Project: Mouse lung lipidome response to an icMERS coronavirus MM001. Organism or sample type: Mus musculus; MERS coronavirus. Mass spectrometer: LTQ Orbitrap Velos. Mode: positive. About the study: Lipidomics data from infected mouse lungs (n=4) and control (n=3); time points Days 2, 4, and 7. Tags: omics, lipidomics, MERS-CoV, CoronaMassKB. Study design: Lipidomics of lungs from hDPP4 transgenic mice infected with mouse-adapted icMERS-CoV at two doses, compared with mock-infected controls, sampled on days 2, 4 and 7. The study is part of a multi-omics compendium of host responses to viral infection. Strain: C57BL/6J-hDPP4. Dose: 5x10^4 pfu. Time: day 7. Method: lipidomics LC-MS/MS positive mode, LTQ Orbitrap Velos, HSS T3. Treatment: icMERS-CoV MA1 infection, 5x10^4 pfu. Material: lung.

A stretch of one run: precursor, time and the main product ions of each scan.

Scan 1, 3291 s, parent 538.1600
Vs (50-100%):
301.0590 / 149.0449 / 417.0349 / 299.0617 / 283.0483 / 281.0511
S (20-50%):
300.0621 / 282.0516 / 346.9737 / 151.0416 / 361.0261 / 167.0554
M (5-20%):
415.0358 / 221.0838 / 223.0652 / 343.0156 / 416.0365 / 344.9762 / 150.0435 / 328.9627 / 345.9764 / 505.1044 / 225.0584 / 359.0286 / 360.0305 / 341.0172 / 239.0947 / 169.0518 / 147.0652 / 342.0197
W (0-5%):
222.0847 / 241.0922 / 357.0680 / 224.0636 / 326.9641 / 168.0544

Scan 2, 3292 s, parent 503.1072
Vs (50-100%):
149.0447 / 299.0617 / 281.0511
S (20-50%):
415.0367 / 344.9759 / 167.0552
M (5-20%):
221.0840 / 359.0273 / 326.9648 / 341.0162 / 239.0944
W (0-5%):
147.0654 / 225.0430 / 176.8620 / 139.0763

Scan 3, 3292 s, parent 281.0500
Vs (50-100%):
281.0474
S (20-50%):
207.0456
M (5-20%):
206.2144 / 263.2526 / 150.9976
W (0-5%):
235.2772 / 245.2431 / 149.0816 / 149.9549 / 221.1444 / 121.1551 / 161.2057 / 239.1540 / 199.1796 / 264.2979 / 141.1367 / 236.1154 / 223.0615 / 83.0968 / 262.3097 / 208.1238 / 123.1099 / 237.2035 / 166.0160 / 225.2426

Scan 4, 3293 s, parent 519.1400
Vs (50-100%):
299.0612 / 281.0506
S (20-50%):
149.0449 / 344.9759 / 415.0390
M (5-20%):
221.0838 / 359.0266 / 326.9523 / 323.3704 / 123.8302 / 114.9103 / 161.1418 / 333.1646 / 141.8241 / 110.8662

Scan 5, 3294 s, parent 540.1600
Vs (50-100%):
301.0588 / 283.0482 / 419.0320 / 149.0447
S (20-50%):
151.0414 / 303.0563 / 302.0591 / 300.0617 / 299.0611 / 285.0453 / 284.0483 / 417.0343 / 281.0507 / 418.0342
M (5-20%):
282.0514 / 346.9734 / 348.9706 / 150.0436 / 167.0553 / 361.0255 / 363.0238 / 223.0790 / 169.0517 / 225.0593 / 343.0145 / 347.9737 / 345.0138 / 362.0259 / 507.1010 / 221.0833 / 328.9627
W (0-5%):
330.9621 / 227.0397 / 222.0834 / 241.0905 / 345.9727

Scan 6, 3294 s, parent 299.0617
Vs (50-100%):
290.1801 / 169.0950

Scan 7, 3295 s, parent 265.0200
Vs (50-100%):
133.1323 / 132.1092
S (20-50%):
206.2144
M (5-20%):
207.1668 / 148.9545 / 248.2197 / 209.2142 / 205.1749 / 229.2354 / 230.0707
W (0-5%):
219.2123 / 235.2445 / 115.1519 / 249.1697 / 181.1548 / 193.1958 / 97.1272 / 166.0530 / 203.1777 / 250.7635 / 168.1916 / 195.1061 / 101.1152 / 164.1311

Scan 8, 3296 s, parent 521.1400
Vs (50-100%):
505.1865
S (20-50%):
283.1445
M (5-20%):
281.1391 / 282.1494
W (0-5%):
417.1906 / 299.2422 / 502.7025

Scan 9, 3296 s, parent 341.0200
Vs (50-100%):
341.0180
M (5-20%):
324.9863
W (0-5%):
325.9858

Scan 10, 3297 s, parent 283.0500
Vs (50-100%):
283.0481
W (0-5%):
267.0163 / 168.8719 / 259.9095 / 280.9111 / 177.8926 / 156.0018 / 210.8974 / 233.8727

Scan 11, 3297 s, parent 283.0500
Vs (50-100%):
265.2729
S (20-50%):
209.1804 / 267.2545
M (5-20%):
177.1630 / 97.1118 / 156.1611 / 141.0882 / 237.2928
W (0-5%):
123.1237 / 165.1014 / 179.1824 / 247.7552 / 128.1031 / 151.1725 / 206.9585 / 236.2775 / 157.1952

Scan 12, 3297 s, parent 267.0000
Vs (50-100%):
193.1697
M (5-20%):
224.9787 / 240.9425 / 95.0546 / 183.0924 / 108.8772 / 137.1465 / 91.0213 / 248.2017

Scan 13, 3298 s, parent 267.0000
Vs (50-100%):
225.1805 / 169.1613
S (20-50%):
211.1807 / 155.1475 / 221.2551 / 135.1328 / 193.9844
M (5-20%):
163.0416 / 150.1685 / 207.2650 / 197.8461 / 69.0978 / 239.1770 / 177.2251 / 222.2392

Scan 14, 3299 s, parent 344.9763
Vs (50-100%):
327.2506 / 328.3033
S (20-50%):
271.1913
M (5-20%):
287.3119 / 197.1680 / 255.3190 / 189.2072 / 193.1678 / 285.3305 / 315.2796 / 326.3136 / 303.3103 / 213.1997 / 318.7175 / 261.1897 / 260.2397
W (0-5%):
291.2699 / 301.3195 / 186.1033 / 286.3372 / 298.3707 / 137.1384 / 226.0780 / 201.9570 / 183.0482 / 218.2469 / 309.2240 / 215.2488 / 228.2279 / 258.0880 / 235.2273 / 275.2805 / 165.0568 / 313.8191 / 295.3225 / 108.1375

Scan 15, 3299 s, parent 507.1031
Vs (50-100%):
283.1409 / 419.1086 / 285.1739
S (20-50%):
282.0778 / 284.0540 / 281.1698 / 418.1683 / 343.0519 / 462.5035 / 223.1274 / 417.2304
M (5-20%):
345.0541 / 461.1902 / 448.3595 / 224.1832 / 221.1910 / 447.3035 / 222.1326 / 490.5003 / 299.1381 / 224.9723 / 489.0306 / 342.3994 / 344.1383 / 421.3997
W (0-5%):
465.5351 / 416.0785 / 341.2793 / 441.6927 / 498.4345 / 139.1092 / 445.4510 / 317.3419 / 431.4269 / 420.6606 / 259.1065

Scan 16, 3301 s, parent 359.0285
Vs (50-100%):
341.2957
S (20-50%):
299.1533
M (5-20%):
213.1959 / 301.3187 / 271.3020 / 303.2554 / 342.2770 / 261.2814 / 135.1774 / 253.2071 / 329.8020 / 324.2517 / 197.1450 / 229.1055 / 313.3076
W (0-5%):
314.3219 / 266.1473 / 193.1707 / 241.2961 / 255.2042 / 285.2425 / 269.2006 / 249.1607 / 209.1524 / 179.0236 / 274.2973 / 258.2071 / 177.2036 / 282.2546 / 307.1935 / 122.9190 / 211.2245 / 155.0875 / 137.1085 / 221.2436 / 331.3664

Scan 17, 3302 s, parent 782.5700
Vs (50-100%):
184.0310
S (20-50%):
724.6211 / 723.6578
M (5-20%):
722.6603
W (0-5%):
764.5126 / 659.6464 / 765.6559 / 599.7036 / 185.0680 / 496.4075 / 526.4034 / 684.8071 / 641.8346

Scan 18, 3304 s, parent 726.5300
Vs (50-100%):
365.3677 / 364.4003
S (20-50%):
366.3777 / 708.6821 / 362.4254
M (5-20%):
361.4246 / 363.4320 / 707.7041
W (0-5%):
666.6406 / 709.3962 / 667.6571 / 585.7054 / 627.6682

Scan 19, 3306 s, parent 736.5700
Vs (50-100%):
184.0734
S (20-50%):
185.0769
M (5-20%):
186.0776
W (0-5%):
124.9999

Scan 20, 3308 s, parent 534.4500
Vs (50-100%):
517.5280 / 516.5446
S (20-50%):
447.4813
M (5-20%):
489.5420 / 476.5312 / 475.5084 / 474.5603 / 506.5294 / 499.3251 / 498.4824 / 490.3448
W (0-5%):
526.0190 / 461.5403 / 528.7694 / 460.4045 / 311.3190 / 452.6780 / 458.3669 / 387.2314 / 491.2767 / 380.0578 / 381.4299 / 518.4701 / 416.4550 / 492.8302 / 378.4228 / 503.9200 / 365.3699 / 197.1701 / 282.1300 / 481.3645 / 488.4870 / 264.2665 / 319.0905 / 340.3061 / 440.1307

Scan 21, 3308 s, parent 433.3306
Vs (50-100%):
98.9842
S (20-50%):
149.0231
M (5-20%):
210.9497 / 208.9525
W (0-5%):
109.1010 / 95.0859 / 92.9424 / 133.0861 / 384.8925 / 283.1028 / 163.1481 / 228.1917 / 236.2477 / 317.1686

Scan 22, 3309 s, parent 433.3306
Vs (50-100%):
275.1326 / 289.1752 / 141.1348 / 127.1180 / 321.0054
S (20-50%):
322.9905 / 415.4369 / 416.3742 / 85.1161 / 293.2010 / 307.2417
M (5-20%):
149.0821 / 99.0653 / 321.9385 / 397.3394 / 319.0643 / 424.9073 / 375.3075
W (0-5%):
211.0600 / 273.1422 / 287.9634 / 373.3701 / 345.1275 / 320.0519 / 209.1480 / 405.4557 / 285.0556 / 417.2007 / 391.3937 / 221.2727 / 343.1624 / 398.3465 / 211.8255 / 263.0788 / 197.1269 / 187.2356

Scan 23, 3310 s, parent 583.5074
Vs (50-100%):
279.2823 / 565.5649
S (20-50%):
285.1762 / 269.2058
M (5-20%):
566.5208 / 267.2630 / 547.6016 / 283.2874 / 509.5201 / 203.0958 / 525.4414 / 327.2652 / 548.4918 / 309.2787 / 287.2834 / 201.1846 / 523.3801 / 297.2585 / 303.3081 / 261.2635 / 564.7286
W (0-5%):
409.4077 / 187.1463 / 255.2185 / 567.5733 / 305.2344 / 199.1297 / 135.1284 / 524.3961 / 351.3210 / 535.5097 / 489.5845 / 189.0764 / 295.1975 / 271.1899 / 343.3670

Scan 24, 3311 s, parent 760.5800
Vs (50-100%):
184.0701
M (5-20%):
185.0591 / 505.2182 / 742.8079 / 701.6652
W (0-5%):
281.1311 / 504.4064 / 700.7509 / 743.8105 / 186.0810 / 741.9900 / 283.0513 / 431.1969 / 503.0882 / 430.2652 / 698.7898 / 640.5198 / 478.3781 / 624.5864 / 282.1531 / 623.6454 / 547.5231 / 739.0233 / 575.7117 / 734.7815

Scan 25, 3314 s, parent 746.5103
Vs (50-100%):
703.5573
M (5-20%):
605.6155 / 623.6029 / 386.2825 / 184.0302
W (0-5%):
481.3277 / 704.2065 / 463.2948 / 728.6624 / 163.9801

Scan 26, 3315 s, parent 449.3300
Vs (50-100%):
290.2323 / 291.2445 / 141.1313 / 431.4159
S (20-50%):
289.3052 / 85.1103 / 309.3397 / 432.3318
M (5-20%):
143.1767 / 389.4271 / 167.1262 / 345.3860 / 391.3745 / 390.3035 / 393.4802
W (0-5%):
403.3141 / 271.2741 / 387.3672 / 392.8289 / 361.0142 / 323.6738 / 83.1076 / 385.3653 / 332.0023 / 251.2103 / 137.1765 / 105.1087 / 133.0615 / 365.3710 / 359.2556 / 150.0520 / 310.2328 / 283.2991 / 307.2087 / 388.8111 / 255.2096

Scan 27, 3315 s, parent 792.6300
Vs (50-100%):
651.6608
S (20-50%):
184.0893
M (5-20%):
607.6544
W (0-5%):
733.6279 / 606.7969 / 774.6929 / 605.7395 / 526.4561 / 552.4858 / 775.7799

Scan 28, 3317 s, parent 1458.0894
Vs (50-100%):
734.6354
S (20-50%):
757.8824 / 756.6683
M (5-20%):
1440.3418 / 1259.2975 / 1449.2344 / 1310.0160 / 732.7175 / 822.7749 / 584.7273 / 1008.9860 / 1412.1333 / 1092.5283 / 758.8289 / 1149.0326
W (0-5%):
1127.9506 / 790.8964 / 821.8024 / 856.5167 / 1324.3718 / 1425.3646 / 755.6733 / 735.3054 / 1034.7661 / 913.7922 / 1230.3584 / 857.6672 / 730.8232 / 1316.5050 / 697.7163 / 768.7695 / 810.5420 / 699.5695 / 1099.0354 / 1202.0309 / 723.7218

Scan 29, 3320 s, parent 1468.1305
Vs (50-100%):
734.6766
S (20-50%):
735.6501
M (5-20%):
748.7000 / 917.8562 / 749.7495
W (0-5%):
918.7800 / 1409.2694 / 1410.2677 / 819.7484

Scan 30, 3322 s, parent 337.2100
Vs (50-100%):
319.2651 / 277.1589
S (20-50%):
295.2365
M (5-20%):
320.2201 / 301.2298 / 179.2113 / 296.2018 / 275.2173 / 223.2450 / 165.2046 / 249.2757
W (0-5%):
279.2212 / 237.2202 / 245.2361 / 207.2110 / 265.3059 / 305.2451 / 291.2104 / 233.1907 / 151.1823 / 258.9529 / 123.1080 / 149.0686 / 137.1492 / 225.2492 / 217.1102 / 97.1159 / 191.1650 / 141.1352 / 309.2423 / 169.2097 / 327.8786 / 181.0680 / 261.2549 / 107.0970 / 221.1678
